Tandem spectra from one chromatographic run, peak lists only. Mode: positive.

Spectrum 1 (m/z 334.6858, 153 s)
s, above 50% of base peak: [201.1222,212.1019,229.1539]
m, 15-50%: [86.0895]
w, below 15%: [88.0326,125.0668,132.0975,141.0987,156.0991,167.0792,183.1097,183.1476,184.1057,195.0751,202.1250,213.1040,229.1182,230.1572,264.1349,309.1477,326.1730]

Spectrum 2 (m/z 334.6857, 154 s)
s, above 50% of base peak: [201.1225,212.1018]
m, 15-50%: [86.0893,156.0990,229.1528]
w, below 15%: [88.0332,98.0149,120.0744,125.0671,132.0986,138.0887,141.0985,166.0849,167.0787,178.0850,183.1083,183.1442,184.1061,195.0751,202.1257,213.1059,229.1196,230.1540,263.1477,309.1449,326.1756]

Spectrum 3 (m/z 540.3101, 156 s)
s, above 50% of base peak: [200.1374,215.1384]
m, 15-50%: [86.0900,216.1398,228.1337]
w, below 15%: [101.0656,120.0739,126.0509,141.0988,155.1149,183.1113,183.1460,195.1097,201.1400,211.1434,212.1059,229.1535,230.1124,294.1837,308.1964,312.1977,316.1882,319.6808,409.2389,417.7423,418.2440,427.2575,537.2986]

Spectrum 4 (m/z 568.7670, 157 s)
s, above 50% of base peak: [186.1217]
m, 15-50%: [86.0893,127.0820,141.0981,155.0781,169.1306,201.1211,214.1171,230.1125,284.1232,312.1545,328.2224,413.2231]
w, below 15%: [102.0482,169.0943,187.1241,197.1269,215.1358,256.1281,285.1247,299.1001,338.1346,397.2096,409.2092,413.7253,428.1440,437.2050,496.2764]

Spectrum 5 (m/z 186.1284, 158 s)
s, above 50% of base peak: [163.1116,181.1228]
m, 15-50%: [145.1020]
w, below 15%: [75.0187,79.0125,93.0303,95.0118,107.0453,125.0574,127.0890,164.1146,182.1264,186.1279]

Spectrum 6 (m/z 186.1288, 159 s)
s, above 50% of base peak: [163.1126,181.1230]
m, 15-50%: [79.0135,145.1013]
w, below 15%: [75.0185,93.0305,95.0104,97.0260,107.0463,113.0219,127.0891,139.0740,164.1142,182.1246,186.1279]

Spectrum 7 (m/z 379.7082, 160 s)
s, above 50% of base peak: [118.0807,143.1136,217.1293,227.0998,245.1258,344.1799]
m, 15-50%: [102.0489,120.0756,171.1078,199.1084,229.1196,246.1292,268.1639,326.1717]
w, below 15%: [84.0382,86.0886,103.0507,141.0981,169.0985,183.1160,194.1243,218.1326,229.1545,230.1445,316.1563,345.1819,374.1689,378.1990]

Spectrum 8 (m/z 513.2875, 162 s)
s, above 50% of base peak: [245.1122]
m, 15-50%: [171.1457,199.1418]
w, below 15%: [84.0372,86.0885,101.0648,120.0750,126.0501,167.1155,172.1488,195.1110,217.1318,227.1032,229.1536,246.1150,292.1644,342.1799,427.2710,455.2674,472.2934]

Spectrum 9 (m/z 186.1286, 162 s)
s, above 50% of base peak: [163.1115,181.1225]
m, 15-50%: [75.0177,93.0295,145.1018]
w, below 15%: [76.9982,79.0141,81.0617,95.0083,107.0459,111.0411,121.0649,127.0885,128.0884,164.1123,182.1252,186.1271]

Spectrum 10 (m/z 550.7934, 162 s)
s, above 50% of base peak: [230.1122]
m, 15-50%: [136.0712,235.1426,365.2187]
w, below 15%: [120.0748,127.0805,133.0573,155.0783,183.1462,213.0852,217.1312,229.1539,231.1146,245.1281,252.1326,263.1394,326.2084,337.2227,366.2181]

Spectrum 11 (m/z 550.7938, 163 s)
s, above 50% of base peak: [230.1123]
m, 15-50%: [136.0713,155.0778,365.2186]
w, below 15%: [120.0762,127.0807,133.0558,183.1472,213.0854,217.1327,231.1153,235.1434,245.1280,252.1328,263.1389,326.2100,337.2229,360.1924]

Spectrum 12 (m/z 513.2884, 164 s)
s, above 50% of base peak: [245.1130]
m, 15-50%: [171.1463,199.1417]
w, below 15%: [84.0371,86.0895,101.0639,120.0764,167.1164,172.1497,195.1095,217.1336,227.0999,229.1531,246.1155,292.1659,342.1824,427.2731,455.2656,472.2921,486.2740]

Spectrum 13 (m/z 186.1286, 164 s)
s, above 50% of base peak: [163.1120,181.1225]
w, below 15%: [75.0185,79.0135,93.0298,95.0094,107.0460,111.0421,121.0629,127.0887,145.0996,164.1132,182.1260,186.1277]

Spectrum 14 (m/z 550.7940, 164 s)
s, above 50% of base peak: [230.1121]
m, 15-50%: [136.0721,155.0779,235.1429,326.2066,365.2193]
w, below 15%: [86.0891,120.0776,127.0834,133.0553,183.1462,213.0851,217.1332,229.1527,231.1153,232.1147,245.1250,263.1368,337.2228,360.1935,366.2218,399.2077]

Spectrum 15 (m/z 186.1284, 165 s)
s, above 50% of base peak: [163.1115,181.1225]
m, 15-50%: [145.1019,186.1290]
w, below 15%: [75.0192,79.0137,93.0297,95.0095,97.0266,107.0469,121.0645,125.0554,127.0895,146.1039,164.1130,182.1261]

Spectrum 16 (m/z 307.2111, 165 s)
s, above 50% of base peak: [171.0104,223.1173,307.2112]
m, 15-50%: [152.9994,155.0149,172.0109,239.1123]
w, below 15%: [81.0624,122.0060,137.0018,138.9987,139.0185,156.0163,156.9955,173.0065,189.0209,224.1201,225.1135,240.1118,259.1195,288.2046]

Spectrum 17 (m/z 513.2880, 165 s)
s, above 50% of base peak: [229.1524,245.1127]
m, 15-50%: [86.0887,120.0744,171.1451,195.1080,217.1303,244.1268,342.1860,455.2651]
w, below 15%: [98.0535,116.0643,126.0477,126.0862,129.0602,155.0815,199.1423,213.1338,219.1474,227.1065,229.1186,230.1583,246.1186,327.2120,398.2228,419.6856,486.2805,513.2920]

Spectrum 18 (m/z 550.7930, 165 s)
s, above 50% of base peak: [230.1121,326.2064]
m, 15-50%: [86.0896,136.0697,155.0771,183.1453,217.1308,229.1549,263.1385]
w, below 15%: [98.0534,116.0664,167.1148,171.1038,195.1111,197.1249,200.1390,211.1422,213.0872,215.1373,231.1105,235.1459,245.1251,251.1465,252.1325,325.1844,327.2142,337.2321,365.2164]

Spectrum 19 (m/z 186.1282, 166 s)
s, above 50% of base peak: [163.1118,181.1225]
m, 15-50%: [93.0303,145.1012]
w, below 15%: [75.0184,76.9991,79.0138,95.0092,107.0463,125.0565,127.0897,164.1143,182.1255,186.1284]

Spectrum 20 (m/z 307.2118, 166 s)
s, above 50% of base peak: [171.0112,307.2122]
m, 15-50%: [152.9994,155.0159,223.1163,239.1116]
w, below 15%: [121.0095,137.0044,153.9987,172.0106,173.0089,178.0592,189.0227,224.1203,240.1138,287.2004]

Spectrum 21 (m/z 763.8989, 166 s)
s, above 50% of base peak: [244.1281]
m, 15-50%: [147.0728,183.1465,245.1276]
w, below 15%: [116.0664,120.0700,127.0804,130.0452,136.0708,155.0767,201.1190,211.1401,215.1376,217.1322,227.1003,230.0792,230.1136,235.1380,252.1330,263.1353,282.1085,299.1323,300.1174,337.2246,365.2160,536.2632,656.3047,657.3267]

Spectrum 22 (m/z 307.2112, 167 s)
s, above 50% of base peak: [171.0112]
m, 15-50%: [137.0035,155.0145,223.1181,239.1130,307.2110]
w, below 15%: [121.0079,152.9996,156.9935,172.0130,173.0106,189.0223,224.1161,240.1102]

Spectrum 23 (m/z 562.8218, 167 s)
s, above 50% of base peak: [171.1461,344.1812]
m, 15-50%: [118.0809,120.0750,199.1056,199.1416,217.1318,227.1012,245.1261,292.1661,340.6924,342.1808,455.2654]
w, below 15%: [84.0367,86.0893,126.0501,167.1126,195.1108,229.1167,326.1696,341.1958,345.1852,358.2131,391.2177,405.2123,405.7129,427.2724,472.2921]

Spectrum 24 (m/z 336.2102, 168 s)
s, above 50% of base peak: [86.0891,120.0757]
m, 15-50%: [132.0972,171.1468,183.1278,199.1426]
w, below 15%: [98.0548,103.0475,121.0798,126.0495,167.1136,169.1317,195.1095,197.1266,217.1334,245.1253,279.1685,296.1975,297.2036,314.1825]

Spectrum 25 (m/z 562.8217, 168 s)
s, above 50% of base peak: [120.0757,171.1455,199.1415,217.1313,344.1812]
m, 15-50%: [84.0368,86.0884,118.0809,126.0493,195.1112,199.1053,227.0994,229.1162,245.1249,292.1655,326.1708,340.6926,342.1824,345.1852,358.2158,391.2200,427.2653,455.2672]
w, below 15%: [218.1362,229.1538,341.1967,343.1829,405.2162]

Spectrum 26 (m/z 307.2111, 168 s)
s, above 50% of base peak: [171.0107]
m, 15-50%: [155.0159,223.1160,239.1119,307.2137]
w, below 15%: [137.0042,139.0199,153.0001,156.9977,172.0120,173.0086,189.0234,224.1198,240.1127]

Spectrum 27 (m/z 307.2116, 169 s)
s, above 50% of base peak: [171.0104]
m, 15-50%: [155.0148,223.1157,239.1105,307.2113]
w, below 15%: [137.0045,139.0190,152.9989,156.0159,156.9931,172.0119,173.0112,189.0222,224.1203,240.1129]

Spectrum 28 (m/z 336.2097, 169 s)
s, above 50% of base peak: [86.0904,120.0761]
m, 15-50%: [126.0505,132.0935,171.1428,296.1994]
w, below 15%: [87.0913,93.0309,123.0411,125.0145,127.0397,145.0985,155.0727,157.0596,167.0605,167.0807,167.1082,209.0791,212.1203,217.2745,223.0481,228.1759,229.1673,235.1473,245.1294,249.1783,295.1345,317.2073]

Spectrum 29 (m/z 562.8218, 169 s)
s, above 50% of base peak: [86.0885,199.1044,199.1403,229.1507,245.1255,344.1825]
m, 15-50%: [95.0788,116.0680,118.0820,127.0820,136.0691,170.0561,171.1475,195.1099,197.0760,227.1023,230.1113,230.1559,262.0828,283.1284,292.1613,326.1614,342.1792,345.1824,427.2735,454.2271,455.2579,473.2874]

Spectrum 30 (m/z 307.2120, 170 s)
s, above 50% of base peak: [171.0114,223.1167,239.1114,307.2124]
m, 15-50%: [155.0155]
w, below 15%: [121.0076,137.0038,139.0209,153.0000,172.0100,173.0107,189.0256,224.1161,225.1181,240.1133,291.1956]

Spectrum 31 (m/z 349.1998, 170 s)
s, above 50% of base peak: [349.1989]
m, 15-50%: [307.2127,347.1833]
w, below 15%: [81.0623,95.0787,121.0601,123.0441,133.0912,139.1079,154.0577,155.0134,157.0489,158.0138,163.1135,179.1072,180.0512,181.0518,185.0992,203.1029,204.0163,223.0891,227.1787,237.0709,265.1537,265.2494,287.1076,289.1045,333.2094]

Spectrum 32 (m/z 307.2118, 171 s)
s, above 50% of base peak: [171.0108,223.1170,239.1117,307.2125]
m, 15-50%: [153.0004,155.0156]
w, below 15%: [137.0044,139.0203,156.0163,156.9948,172.0117,173.0136,189.0233,224.1227,225.1126,240.1122,241.1095,305.1693]

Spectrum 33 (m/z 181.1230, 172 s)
s, above 50% of base peak: [153.1364,163.1094]
m, 15-50%: [81.0273,84.0738,94.0711,124.9872,125.9673,135.0868,137.0508,137.0954,146.0002,149.0608,158.0351,159.0872,160.0677,164.0355,166.0726,168.0742,173.0637]
w, below 15%: [93.0297,108.9514,109.0742,125.0925,126.0249,138.0609,138.0921,155.0423,163.0284]

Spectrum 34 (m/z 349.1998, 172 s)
s, above 50% of base peak: [349.2003]
m, 15-50%: [171.0098,307.2123,347.1855]
w, below 15%: [93.0612,99.0376,107.0424,113.0546,121.0097,125.0148,137.0535,155.0178,161.0093,165.0477,185.0958,197.0721,200.0992,202.0622,224.1171,239.1151,252.1341,269.1498,276.7843,277.0963,291.1584,305.1470,325.1311,329.1147]

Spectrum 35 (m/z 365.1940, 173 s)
s, above 50% of base peak: [365.1945]
m, 15-50%: [232.9958,237.1068,363.1778]
w, below 15%: [85.0226,111.0369,125.0146,131.0743,150.0633,155.0641,179.0654,181.0843,191.0891,205.1121,214.9862,220.1033,221.1108,223.0923,223.1255,235.0927,247.0207,249.1032,255.0873,263.1230,265.1426,279.1176,279.1584,307.1867]

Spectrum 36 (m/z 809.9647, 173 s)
s, above 50% of base peak: [360.1923]
m, 15-50%: [263.1386]
w, below 15%: [126.0489,155.1165,166.0829,183.1092,183.1500,200.1394,229.1553,264.1412,308.1971,361.1939,362.1932,426.2732,459.2627,638.3571]

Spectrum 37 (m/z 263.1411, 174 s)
s, above 50% of base peak: [200.0967]
m, 15-50%: [167.0560,201.0933,209.1034]
w, below 15%: [83.0782,85.0537,117.0002,125.0036,127.0705,133.0045,158.0471,169.0802,171.0095,172.9760,191.0938,192.0945,241.1005,263.1372]

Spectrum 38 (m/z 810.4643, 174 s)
s, above 50% of base peak: [360.1922]
m, 15-50%: [200.1363,263.1357,361.1908]
w, below 15%: [86.0902,126.0497,167.1170,169.1314,183.1063,184.0788,195.1052,197.1273,212.0997,215.1423,228.1316,264.1383,362.1932,365.2111,383.2552,430.2241,459.2609,483.2208,505.2787,507.7776,537.3011,638.3508,657.3477,678.8913]

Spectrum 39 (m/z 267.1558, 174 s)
s, above 50% of base peak: [267.1561]
m, 15-50%: [95.0791,99.0379,99.0747,107.0741,123.0789,139.0677,153.0500,155.1007,167.0310,167.0627,174.9978,181.0444,190.9829,203.1105,243.0954,249.1258,249.1465]
w, below 15%: [79.0470,109.0954,123.1119,165.0523,165.0887,193.0120,193.0827,200.1035,249.1838,251.1245]

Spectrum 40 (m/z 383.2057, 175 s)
s, above 50% of base peak: [381.1897]
m, 15-50%: [86.0907,104.9804,124.0075,134.0690,153.0477,165.0461,167.0609,181.0814,193.0771,195.0861,209.0716,215.1368,223.0903,249.1415,265.1054,267.1298,323.1437]
w, below 15%: [85.0552,121.0230,123.0340,179.0655,201.0891,251.1219,284.1100,293.1432,295.1126,295.1593]

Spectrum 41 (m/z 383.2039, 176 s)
s, above 50% of base peak: [125.0136,383.2025]
m, 15-50%: [81.0625,97.0976,123.0338,125.9521,151.0640,165.0475,172.0453,179.0654,181.0875,193.1248,215.1392,216.1161,221.1092,223.1014,230.1108,235.0947,239.1098,273.1341,279.1150,291.1599,293.1081,293.1305,295.1435,363.1881,381.1867,381.2270]

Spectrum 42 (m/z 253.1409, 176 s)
s, above 50% of base peak: [253.1382]
m, 15-50%: [81.0611,85.0583,107.0437,107.0798,109.0273,125.0185,127.0681,137.0536,139.0322,141.0827,150.0573,155.1040,167.0611,179.1032,181.0937,195.1338,211.1234,235.1285,237.1839]
w, below 15%: [87.0765,92.0563,95.0839,169.1212,178.8033,181.0752,189.0471,231.1239]

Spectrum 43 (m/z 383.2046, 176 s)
s, above 50% of base peak: [125.0164,179.0675,281.1355,381.1933,383.2036]
m, 15-50%: [136.0502,137.0569,151.0332,183.0654,194.0146,207.0631,207.0954,207.1237,209.1114,213.0357,221.1121,223.0946,227.0840,229.1452,235.0506,267.1213,281.0999,295.1112,295.1460,309.1716,311.1476,319.1721,363.1935]

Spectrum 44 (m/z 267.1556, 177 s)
s, above 50% of base peak: [181.0423,243.0950,267.1574]
m, 15-50%: [81.0264,85.0583,93.0631,95.0815,107.0797,119.0825,125.0162,127.0715,133.0987,139.0754,151.0695,153.0081,155.1058,167.0292,167.0633,174.9965,193.0069,193.1128,194.0942,200.0962,207.0959,231.0928,249.1523,251.1660,251.2002]

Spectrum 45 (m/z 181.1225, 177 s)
s, above 50% of base peak: [153.1342]
m, 15-50%: [121.0943,123.0381,135.0779,139.0400,167.0568]
w, below 15%: [80.0424,81.0636,83.0442,83.0769,97.0966,106.9926,123.0751,125.0060,135.1082,137.0593,137.0852,154.0652,154.1390,156.0965,158.0501,158.0833,164.0836,165.0858,166.0693,167.0199,168.0672,175.0408]

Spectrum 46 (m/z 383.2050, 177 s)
s, above 50% of base peak: [381.1878,383.2029]
m, 15-50%: [95.0802,125.0156,151.0676,153.0480,153.0610,165.0489,165.0876,167.0621,179.1023,181.0836,205.1219,207.0995,209.0757,211.1476,215.1334,225.1024,231.0887,235.1168,237.1073,239.0854,239.1255,253.1073,255.1404,269.0949,293.1354,295.1523]

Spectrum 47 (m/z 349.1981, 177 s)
s, above 50% of base peak: [349.1980]
m, 15-50%: [307.2105,347.1827]
w, below 15%: [97.0604,99.0363,135.0383,154.0725,163.1069,171.0115,173.0692,177.0812,181.0460,185.0980,193.0831,200.0970,203.1067,207.0534,214.9820,215.0712,223.1186,231.0884,249.1133,263.1611,269.1495,271.1169,283.0861,309.2115,333.1528]

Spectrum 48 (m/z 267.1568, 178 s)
s, above 50% of base peak: [267.1570]
m, 15-50%: [81.0629,125.0154,141.0109,141.0501,167.0278,174.9984,200.0948,243.0561,243.1003,249.1477,249.1846,251.1967]
w, below 15%: [81.0234,85.0626,99.0416,111.0747,123.0345,127.0043,127.0699,139.0302,151.0650,179.1045,181.0433,183.0655,183.1362,191.0888,221.1097]

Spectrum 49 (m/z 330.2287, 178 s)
s, above 50% of base peak: [171.0113,307.2115]
m, 15-50%: [155.0156,223.1169,239.1114,308.2154]
w, below 15%: [137.0048,139.0208,153.0007,156.0093,172.0114,173.0101,189.0206,221.0983,224.1166,240.1147,309.2213]

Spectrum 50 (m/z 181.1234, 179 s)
s, above 50% of base peak: [153.1359]
m, 15-50%: [81.0250,111.0841,137.0479]
w, below 15%: [81.0599,85.0221,85.0587,95.0768,97.0644,97.0935,101.0542,109.1016,110.0731,112.0424,120.0787,123.1121,125.0067,139.0223,139.9605,146.0735,147.0620,149.0064,155.0486,163.1098,165.0883,168.0351,169.0851,171.0482]

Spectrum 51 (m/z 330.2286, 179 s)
s, above 50% of base peak: [171.0117,307.2116]
m, 15-50%: [155.0153,172.0111,223.1167,239.1113,308.2131]
w, below 15%: [81.0635,123.0732,137.0042,152.9988,156.0172,156.9957,173.0109,189.0255,224.1163,225.1139,240.1131,241.1112,309.2087]

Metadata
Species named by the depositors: Homo sapiens
Mass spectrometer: maXis
Run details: medium: tryptic soy broth; material: culture supernatant; setting: aerobic; extract: SPE, 100% methanol elution; method: C18 reverse phase, positive ESI, maXis Impact HD
Dataset: HMP cultures full set
